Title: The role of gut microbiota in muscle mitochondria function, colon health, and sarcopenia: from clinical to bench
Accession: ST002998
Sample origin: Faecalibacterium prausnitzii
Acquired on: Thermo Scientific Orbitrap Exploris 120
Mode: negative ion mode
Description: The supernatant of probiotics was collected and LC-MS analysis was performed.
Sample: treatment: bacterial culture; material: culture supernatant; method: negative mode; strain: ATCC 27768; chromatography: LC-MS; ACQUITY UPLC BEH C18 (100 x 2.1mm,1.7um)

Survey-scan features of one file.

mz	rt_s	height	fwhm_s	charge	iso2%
590.7	271	3.5e5	2	-	-
403.2	271	3.4e5	4	-	-
331.2	271	2.8e5	4	-	-
455.2	271	2.6e5	3	-	-
467.7	271	2.2e5	4	-	-
611.1	271	1.8e5	6	-	-
520.7	271	1.7e5	5	-	-
766.8	271	1.7e5	5	-	-
313.1	271	1.4e5	7	-	-
700.2	271	1.3e5	4	-	-
422.1	271	1.5e6	5	-	-
549.2	271	1.2e6	3	-	-
845.3	271	6.8e5	3	1	-
418.1	271	3.4e5	3	1	-
726.9	271	3.3e5	3	-	-
731.3	271	3.0e5	3	-	-
315.0	271	2.9e5	3	-	-
515.2	271	1.7e5	2	-	-
634.8	271	1.5e5	3	-	-
627.1	271	1.3e5	3	-	-
422.6	272	6.0e5	3	-	-
406.1	272	5.4e5	3	-	-
518.7	272	4.7e5	3	-	-
493.2	272	4.3e5	3	1	-
367.1	272	4.2e5	3	-	-
735.2	272	3.3e5	3	-	-
510.7	272	3.0e5	4	-	-
519.2	272	2.4e5	5	-	-
493.7	272	2.3e5	3	-	-
406.6	272	1.7e5	2	-	-
768.3	272	1.5e5	2	-	-
441.2	272	1.4e5	5	-	-
543.7	273	2.2e6	3	1	-
544.2	273	1.2e6	3	1	-
649.8	273	1.0e6	3	1	-
521.7	273	8.5e5	3	-	-
242.2	273	7.4e5	5	1	-
650.3	273	6.8e5	3	1	-
468.2	273	5.3e5	3	-	-
362.1	273	4.1e5	3	-	-
432.7	273	3.6e5	3	-	-
333.0	273	2.8e5	3	-	-
588.7	273	2.7e5	3	-	-
468.7	273	2.7e5	2	-	-
383.7	273	2.5e5	3	-	-
813.3	273	2.4e5	3	-	-
391.0	273	2.3e5	3	-	-
486.2	273	2.6e6	3	-	-
540.2	273	1.8e6	3	1	-
486.7	273	1.2e6	3	-	-
491.2	273	9.3e5	3	-	-
620.2	273	8.7e5	3	-	-
404.1	273	7.7e5	3	1	-
309.6	273	5.0e5	3	-	-
522.2	273	3.4e5	5	-	-
667.1	273	2.5e5	3	-	-
478.6	273	2.2e5	3	-	-
572.2	273	2.0e5	3	-	-
450.1	273	1.9e5	4	-	-
530.2	273	1.9e5	6	1	-
728.8	273	1.9e5	3	-	-
729.3	273	1.8e5	3	-	-
506.7	273	1.7e5	3	-	-
718.2	273	1.3e5	5	-	-
478.7	274	1.1e6	3	-	-
542.7	274	5.6e5	5	-	-
432.2	274	5.5e5	3	-	-
449.6	274	4.5e5	5	-	-
479.2	274	4.2e5	3	-	-
523.7	274	4.0e5	2	-	-
529.7	274	3.8e5	3	1	-
693.3	274	3.6e5	3	-	-
474.7	274	3.1e5	3	1	-
644.8	274	2.9e5	4	-	-
543.2	274	2.5e5	7	-	-
693.8	274	2.3e5	3	-	-
390.1	274	2.1e5	4	-	-
516.6	274	2.0e5	3	-	-
320.1	274	1.8e5	4	-	-
550.7	275	1.6e6	3	-	-
709.2	275	7.4e5	3	1	-
751.8	275	6.2e5	3	-	-
354.1	275	5.6e5	3	-	-
459.2	275	2.8e5	3	-	-
478.1	275	2.3e5	3	-	-
386.6	275	2.1e5	3	-	-
447.1	275	1.8e5	4	1	-
599.2	275	1.7e5	3	1	-
501.1	275	1.4e5	6	-	-
487.2	275	1.9e6	3	1	15
423.7	275	1.7e6	3	1	-
487.7	275	8.0e5	3	-	-
751.3	275	7.6e5	3	1	-
371.1	275	6.4e5	3	-	-
825.3	275	4.7e5	2	-	-
633.3	275	2.4e5	3	-	-
518.2	275	2.3e5	3	-	-
371.6	275	2.1e5	3	-	-
774.8	275	1.8e5	3	-	-
417.2	275	1.8e5	3	-	-
977.4	275	1.7e5	4	-	-
975.4	275	1.7e5	3	-	-
775.3	275	1.4e5	6	-	-
444.1	276	1.3e6	3	-	-
589.2	276	1.3e6	3	1	-
847.3	276	9.9e5	5	1	13
589.7	276	7.4e5	4	-	-
888.3	276	6.5e5	3	1	-
539.2	276	4.3e5	3	-	-
400.2	276	3.6e5	3	-	-
648.2	276	3.5e5	3	-	-
606.8	276	3.2e5	3	1	-
477.1	276	2.9e5	3	-	-
803.8	276	2.7e5	3	1	-
548.2	276	2.3e5	3	-	-
976.9	276	2.2e5	3	-	-
567.2	276	1.6e5	3	-	-
667.3	276	1.6e5	3	-	-
458.7	276	1.5e5	3	-	-
607.3	276	1.5e5	7	-	-
557.2	276	1.4e5	3	-	-
610.1	276	1.4e5	5	-	-
449.2	276	1.3e5	5	-	-
601.1	277	2.0e6	3	1	-
538.7	277	8.0e5	3	1	-
383.1	277	7.1e5	3	1	-
743.3	277	6.5e5	3	1	15
341.1	277	4.5e5	3	-	-
421.1	277	4.5e5	5	-	-
443.1	277	4.4e5	3	-	-
547.7	277	4.2e5	3	1	-
85.0	277	3.6e5	15	-	-
401.1	277	3.5e5	3	-	-
699.1	277	2.9e5	3	-	-
458.2	277	2.6e5	3	-	-
498.1	277	2.4e5	3	-	-
551.7	277	1.8e5	5	-	-
624.7	277	1.7e5	4	-	-
631.2	277	1.6e5	3	-	-
485.2	277	1.4e5	4	-	-
512.2	277	1.3e5	3	-	-
651.7	277	1.3e5	7	-	-
564.2	277	4.1e5	3	1	-
591.2	277	3.9e5	4	-	-
563.2	277	3.4e5	3	-	-
466.5	277	2.9e5	5	-	-
646.2	277	2.4e5	3	-	-
454.2	277	2.2e5	2	-	-
703.3	277	2.1e5	5	-	-
651.2	277	2.0e5	4	-	-
591.7	277	1.9e5	7	-	-
816.3	277	1.9e5	5	-	-
621.2	278	2.0e6	3	1	5
310.1	278	1.3e6	3	-	-
760.3	278	7.3e5	3	1	-
264.1	278	6.7e5	4	1	-
310.6	278	3.8e5	3	-	-
652.2	278	3.6e5	5	1	-
498.2	278	3.5e5	3	-	-
815.8	278	2.8e5	5	-	-
379.6	278	2.3e5	4	-	-
511.2	278	2.0e5	5	-	-
645.7	278	1.9e5	3	-	-
497.6	278	1.8e5	3	-	-
652.7	278	1.7e5	5	-	-
690.7	279	5.4e5	3	-	-
629.6	279	4.6e5	3	-	-
691.2	279	3.8e5	3	-	-
1008.4	279	3.2e5	3	-	-
1007.9	279	2.8e5	3	1	-
734.6	279	2.5e5	4	-	-
376.1	279	2.4e5	3	-	-
735.3	279	2.3e5	4	-	-
671.6	279	2.3e5	3	-	-
630.0	279	2.3e5	5	-	-
255.0	279	2.2e5	5	-	-
753.2	279	2.2e5	2	-	-
403.0	279	2.1e5	3	-	-
672.3	279	1.9e5	5	-	-
659.2	279	1.8e5	5	-	-
681.2	279	1.7e5	5	-	-
935.8	279	1.7e5	3	-	-
671.9	279	1.6e5	3	-	-
635.2	279	1.5e5	6	-	-
498.7	279	1.5e5	2	-	-
689.3	279	1.5e5	5	-	-
374.1	279	7.9e5	3	-	-
1017.4	279	7.3e5	3	-	-
519.2	279	6.5e5	3	1	30
1016.9	279	6.0e5	3	1	-
677.6	279	4.8e5	2	1	-
749.3	279	4.8e5	4	1	-
677.9	279	3.8e5	3	1	-
532.7	279	3.2e5	4	-	-
805.8	279	3.0e5	3	-	-
945.3	279	2.8e5	4	-	-
678.3	279	2.6e5	3	-	-
712.3	279	2.5e5	3	1	-
451.6	279	2.5e5	3	-	-
695.7	279	2.4e5	3	-	-
806.3	279	2.1e5	6	-	-
661.2	279	2.0e5	3	1	-
785.3	279	1.5e5	4	-	-
497.2	279	1.5e5	11	-	-
809.3	279	1.4e5	5	-	-
704.2	280	1.4e6	4	-	-
351.6	280	1.4e6	3	-	-
513.1	280	1.0e6	3	-	-
814.8	280	8.0e5	3	-	-
815.3	280	6.1e5	7	-	-
407.0	280	5.4e5	3	-	-
203.0	280	4.7e5	3	-	-
944.8	280	4.4e5	3	1	-
468.1	280	3.6e5	3	-	-
374.6	280	3.3e5	3	-	-
629.7	280	2.9e5	4	-	-
733.3	280	2.7e5	3	-	-
256.1	280	2.7e5	3	-	-
925.4	280	2.2e5	2	-	-
733.7	280	2.1e5	3	-	-
523.6	280	1.8e5	3	-	-
712.7	280	1.7e5	4	-	-
714.7	280	1.6e5	4	-	-
533.2	280	1.6e5	3	-	-
559.7	280	1.4e5	4	-	-
592.2	280	1.4e5	9	1	-
569.7	281	1.3e6	3	1	-
843.8	281	8.3e5	2	1	-
844.3	281	7.4e5	2	1	26
570.2	281	6.6e5	3	-	-
698.6	281	3.8e5	3	-	-
1047.9	281	2.3e5	3	1	-
1048.4	281	2.2e5	3	1	-
489.6	281	2.2e5	2	-	-
999.9	281	1.9e5	3	-	-
665.2	281	1.9e5	5	-	-
556.7	281	1.7e5	4	-	-
600.2	281	1.6e5	4	-	-
715.3	281	1.5e5	3	-	-
689.8	281	1.4e5	5	-	-
1000.4	281	1.4e5	4	-	-
767.3	281	1.3e5	5	-	-
579.2	281	2.1e6	3	-	-
704.6	281	1.4e6	3	1	-
1056.9	281	1.1e6	3	1	-
1057.4	281	1.1e6	3	1	-
704.9	281	7.6e5	3	1	-
692.2	281	5.7e5	3	-	-
656.2	281	5.2e5	3	-	-
614.2	281	4.2e5	3	-	-
985.3	281	4.1e5	3	-	-
656.5	281	3.4e5	3	-	-
692.7	281	2.8e5	3	-	-
656.9	281	2.8e5	2	-	-
858.3	281	2.5e5	3	-	-
698.9	281	2.4e5	3	-	-
427.6	281	2.2e5	3	-	-
698.3	281	2.1e5	3	1	-
858.8	281	2.0e5	3	-	-
666.6	281	1.9e5	3	-	-
725.2	281	1.9e5	3	-	-
754.7	281	1.7e5	3	-	-
527.9	281	1.5e5	3	-	-
627.7	281	1.4e5	2	-	-
666.2	281	1.4e5	4	-	-
922.9	281	1.4e5	3	-	-
855.3	282	7.9e5	3	-	-
352.1	282	7.1e5	5	-	-
587.7	282	4.2e5	3	1	-
984.8	282	4.2e5	3	1	-
823.8	282	3.5e5	3	1	-
569.9	282	3.2e5	3	1	-
588.2	282	3.0e5	3	-	-
631.2	282	2.7e5	2	-	-
352.6	282	1.8e5	4	-	-
727.9	282	1.8e5	2	-	-
735.7	282	1.5e5	4	-	-
622.7	282	1.5e5	3	-	-
727.7	282	1.3e5	4	-	-
854.8	283	9.6e5	3	1	-
730.9	283	7.0e5	3	1	-
731.2	283	6.2e5	3	-	-
705.2	283	5.0e5	5	1	-
643.2	283	3.9e5	3	-	-
965.9	283	3.7e5	3	-	-
515.3	283	3.5e5	3	-	-
965.4	283	3.5e5	4	1	-
643.6	283	3.2e5	5	-	-
682.8	283	3.1e5	5	-	-
731.6	283	3.1e5	5	-	-
630.2	283	2.8e5	3	-	-
1097.4	283	2.8e5	3	-	-
631.7	283	1.9e5	3	-	-
787.3	283	1.7e5	5	-	-
1029.9	283	1.7e5	3	-	-
1025.3	283	1.6e5	3	-	-
630.7	283	1.5e5	3	-	-
686.6	283	1.5e5	4	-	-
686.3	283	1.4e5	4	-	-
758.6	283	1.3e5	4	-	-
561.2	283	1.3e5	3	-	-
807.8	283	1.3e5	2	-	-
1096.9	283	2.5e5	4	1	-
683.2	283	2.4e5	3	-	-
654.2	283	1.9e5	5	-	-
643.9	283	1.7e5	3	-	-
761.8	283	1.3e5	3	-	-
618.7	284	1.6e6	3	1	-
619.2	284	7.7e5	5	-	-
863.8	284	2.3e5	3	-	-
894.8	284	2.2e5	3	1	-
895.3	284	1.7e5	5	-	-
864.3	284	1.6e5	3	-	-
596.2	284	1.4e5	5	-	-
596.5	284	1.4e5	4	-	-
291.1	285	1.9e5	12	-	-
190.0	285	9.9e5	14	-	-
405.1	285	3.8e5	4	-	-
314.9	285	1.7e5	4	-	-
295.0	286	2.6e5	14	-	-
641.1	287	2.1e5	3	-	-
815.3	287	1.4e5	2	-	-
613.3	287	1.3e5	4	-	-
967.5	288	4.9e5	5	1	-
217.1	288	4.3e5	5	1	-
255.2	288	4.2e5	10	1	-
497.3	288	2.0e5	3	-	-
317.1	288	1.7e5	8	-	-
446.2	288	1.7e5	9	-	-
815.4	288	1.3e5	4	-	-
347.2	289	1.9e6	5	1	-
695.4	289	1.8e6	5	1	7
156.1	289	1.4e6	5	1	-
554.3	289	4.1e5	3	1	-
869.6	289	2.6e5	5	1	-
793.4	289	2.0e5	6	1	-
581.3	289	1.9e5	6	-	-
1141.6	289	1.8e5	4	-	-
919.0	289	1.6e5	3	-	-
1054.6	289	1.5e5	3	1	-
1043.7	289	1.4e5	3	1	-
530.3	289	4.4e5	3	-	-
717.4	290	1.7e5	5	1	-
469.2	291	7.1e5	5	1	-
815.4	291	1.9e5	4	-	-
891.4	291	1.8e5	7	-	-
619.3	291	2.8e6	7	1	4
445.2	291	1.1e6	9	-	-
327.2	291	1.8e5	6	-	-
683.3	291	1.3e5	4	-	-
271.1	292	7.5e5	9	1	-
369.2	292	5.9e5	8	1	-
641.3	292	3.1e5	7	1	-
667.4	292	1.9e5	4	-	-
292.1	292	1.8e5	7	-	-
739.3	292	1.4e5	5	-	-
177.0	293	1.5e6	21	-	-
154.1	293	1.2e6	9	-	-
179.1	293	1.1e6	12	-	-
133.0	293	9.9e5	15	1	-
543.2	293	7.7e5	7	1	-
227.1	293	7.4e5	5	-	-
293.1	293	5.6e5	3	-	-
176.1	293	5.2e5	13	-	-
217.1	293	4.3e5	5	-	-
159.0	293	4.1e5	11	-	-
313.1	293	4.0e5	4	-	-
325.2	293	3.5e5	5	1	-
117.0	293	3.3e5	6	-	-
195.1	293	3.2e5	11	-	-
341.2	293	2.9e5	5	-	-
717.3	293	2.8e5	6	1	-
487.2	293	2.6e5	5	-	-
203.1	293	2.6e5	11	-	-
283.3	293	2.5e5	5	-	-
467.2	293	2.4e5	4	-	-
165.0	293	2.2e5	11	-	-
483.3	293	1.6e5	3	-	-
220.1	293	1.6e5	15	-	-
280.1	293	1.5e5	8	-	-
291.2	293	1.5e5	3	-	-
241.1	293	1.3e5	5	-	-
319.1	293	1.9e6	5	1	6
132.0	293	9.2e5	13	-	-
75.0	293	5.0e5	51	-	-
309.2	293	3.0e5	5	-	-
369.1	293	1.9e5	7	-	-
641.1	293	1.9e5	7	-	-
565.2	294	3.5e5	5	-	-
663.1	294	1.7e5	7	-	-
209.0	294	1.4e5	16	-	-
224.2	294	1.3e5	9	-	-
101.0	295	1.1e6	86	-	-
161.0	295	8.7e5	15	1	-
293.1	295	4.6e5	10	-	-
167.0	295	2.6e5	15	-	-
391.0	295	2.6e5	10	-	-
405.1	295	1.9e5	11	-	-
159.0	295	3.8e5	17	-	-
309.2	295	2.7e5	5	1	-
